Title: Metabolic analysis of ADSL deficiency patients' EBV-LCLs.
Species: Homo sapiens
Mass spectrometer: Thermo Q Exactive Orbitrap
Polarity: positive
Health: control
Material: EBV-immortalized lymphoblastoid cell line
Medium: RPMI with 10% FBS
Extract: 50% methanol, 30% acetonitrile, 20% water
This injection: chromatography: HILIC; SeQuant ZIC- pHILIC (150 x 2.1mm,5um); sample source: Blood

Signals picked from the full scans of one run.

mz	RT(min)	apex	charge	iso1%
618.449	12.56	3.3e5	-	-
212.063	12.56	1.6e5	-	-
264.159	12.56	1.0e5	-	-
354.285	12.56	9.1e4	-	-
291.130	12.59	7.1e5	-	-
706.512	12.59	4.6e5	-	-
706.656	12.59	2.0e5	-	-
720.222	12.59	1.0e5	-	-
177.051	12.59	9.0e4	-	-
526.431	12.59	9.0e4	-	-
98.984	12.61	4.2e5	-	-
706.797	12.61	1.7e5	-	-
186.016	12.61	1.4e5	-	-
766.931	12.61	8.7e4	-	-
706.082	12.63	8.5e5	-	-
617.697	12.63	3.5e5	-	-
216.123	12.63	1.5e5	-	-
238.092	12.63	1.4e5	-	-
220.118	12.63	1.1e5	-	-
169.097	12.63	1.1e5	-	-
162.076	12.63	1.1e5	-	-
252.159	12.63	1.0e5	-	-
372.186	12.63	1.0e5	-	-
347.168	12.63	9.2e4	-	-
223.133	12.63	8.9e4	-	-
225.148	12.63	8.8e4	-	-
706.369	12.65	5.8e5	-	-
364.065	12.65	4.4e5	-	-
240.925	12.65	3.7e5	-	-
183.975	12.65	3.0e5	-	-
152.047	12.65	2.3e5	-	-
823.595	12.65	2.3e5	3	85
198.112	12.65	1.8e5	-	-
167.082	12.65	1.5e5	-	-
619.822	12.65	1.1e5	-	-
152.057	12.65	1.0e5	-	-
179.107	12.65	9.2e4	-	-
496.421	12.65	8.1e4	-	-
618.074	12.67	9.4e5	-	-
139.050	12.67	2.0e5	-	-
